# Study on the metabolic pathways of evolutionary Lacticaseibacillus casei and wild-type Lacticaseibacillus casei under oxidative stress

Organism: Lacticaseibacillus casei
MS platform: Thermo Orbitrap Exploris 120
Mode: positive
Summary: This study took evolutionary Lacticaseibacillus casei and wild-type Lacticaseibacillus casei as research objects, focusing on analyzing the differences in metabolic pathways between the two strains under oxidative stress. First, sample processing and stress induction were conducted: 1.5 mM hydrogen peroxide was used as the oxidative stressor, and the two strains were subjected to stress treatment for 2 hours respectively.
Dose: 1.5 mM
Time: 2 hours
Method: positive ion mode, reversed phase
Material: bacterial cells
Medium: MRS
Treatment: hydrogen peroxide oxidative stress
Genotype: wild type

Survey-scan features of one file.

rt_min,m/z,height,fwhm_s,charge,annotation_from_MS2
0.02,89.507,6.3e8,1,1,
0.02,98.512,2.2e8,1,-,
0.02,182.985,2.0e8,1,1,
0.02,110.020,1.3e8,1,-,
0.02,113.964,6.3e7,1,1,
0.02,287.889,4.6e7,1,1,
0.02,88.509,4.0e7,1,1,
0.02,90.008,3.9e7,1,-,
0.02,111.020,3.3e7,1,-,
0.02,77.999,3.2e7,1,-,
0.02,99.512,2.9e7,1,-,
0.02,154.990,2.6e7,1,1,
0.02,159.969,2.0e7,1,1,
0.02,89.008,1.6e7,2,-,
0.04,89.507,1.9e8,2,1,
0.09,98.512,3.1e7,4,-,
0.16,89.507,7.7e7,6,-,
0.16,98.512,2.7e7,6,-,
0.16,110.020,1.7e7,5,-,
0.28,98.512,2.4e7,3,-,
0.29,89.507,6.5e7,6,-,
0.29,100.076,1.9e7,12,-,
0.31,110.020,1.5e7,2,-,
0.43,89.507,5.7e7,4,1,
0.46,110.020,1.4e7,3,-,
0.47,98.512,2.2e7,3,-,
0.48,89.507,6.3e7,3,-,
0.49,81.521,2.3e7,1,-,
0.49,82.537,6.6e7,1,-,
0.50,95.044,2.2e7,1,-,
0.50,125.986,8.3e7,1,-,
0.50,70.013,4.2e7,1,-,
0.50,82.014,2.4e7,1,-,
0.50,203.223,1.5e7,3,1,Spermine; C10H26N4 [M+H]+
0.51,74.033,6.4e7,2,-,
0.52,73.532,6.2e8,3,1,
0.52,82.537,3.7e8,2,-,
0.52,151.035,2.2e8,3,1,
0.52,90.526,1.5e8,2,-,
0.52,110.009,8.3e7,2,1,
0.52,74.531,8.3e7,3,-,
0.52,74.032,7.7e7,2,-,
0.52,83.536,5.1e7,3,-,
0.52,83.037,4.2e7,2,-,
0.52,239.967,3.9e7,3,1,
0.52,123.040,3.7e7,2,1,
0.52,82.014,3.4e7,2,1,
0.52,128.019,3.4e7,3,1,
0.52,242.000,3.1e7,2,1,
0.52,265.016,3.0e7,2,1,
0.52,140.962,2.6e7,3,1,
0.52,152.036,2.3e7,3,1,
0.52,223.989,1.9e7,2,1,
0.52,83.039,1.7e7,2,-,
0.53,81.521,4.6e8,3,1,
0.53,94.045,2.1e8,3,1,
0.53,125.986,1.3e8,1,1,
0.53,89.008,6.4e7,3,-,
0.53,102.034,5.7e7,3,-,
0.53,167.013,5.6e7,3,1,
0.53,95.044,3.3e7,2,-,
0.53,82.022,3.0e7,3,-,
0.53,94.545,2.4e7,3,-,
0.53,181.988,2.3e7,3,1,
0.53,98.014,1.9e7,3,-,
0.53,84.960,1.8e7,2,-,
0.53,204.134,1.7e7,3,1,
0.54,82.537,2.0e8,2,1,
0.54,83.537,3.0e7,1,-,
0.54,123.040,2.6e7,1,-,
0.55,147.113,3.0e8,2,1,
0.55,309.166,5.7e7,2,1,fructosyl-lysine; C12H24N2O7 [M+H]+
0.55,130.086,4.3e7,2,1,C6H12NO2+
0.55,84.081,2.6e7,1,1,
0.55,133.097,2.6e7,2,1,
0.55,156.077,3.2e7,3,1,C6H10N3O2+
0.56,169.095,1.5e7,2,1,
0.57,191.077,3.1e7,2,1,
0.57,207.051,2.1e7,2,1,
0.58,242.925,6.5e7,2,1,
0.58,90.977,4.0e7,3,-,
0.58,226.952,4.0e7,2,1,
0.58,378.901,1.6e7,2,1,
0.58,158.964,1.5e7,2,-,
0.59,197.101,4.3e7,3,1,
0.59,258.899,3.3e7,2,1,
0.59,219.083,3.1e7,3,1,
0.59,122.925,3.1e7,2,-,
0.59,235.057,2.9e7,2,1,C6H13KN4NaO2+
0.59,394.874,1.6e7,2,1,
0.59,462.862,1.5e7,2,1,
0.59,213.075,3.0e7,3,1,
0.61,175.119,3.8e8,5,1,
0.61,90.055,1.5e8,1,-,
0.61,296.066,4.5e7,1,1,C8H20NO6P [M+K]+
0.61,280.092,2.9e7,1,1,C8H20NO6P [M+Na]+
0.61,76.039,1.8e7,1,-,
0.61,104.107,3.1e8,1,1,
0.61,337.172,3.5e7,1,1,C12H25N4O7+
0.62,106.050,6.1e7,2,1,C3H7NO3 [M+H]+
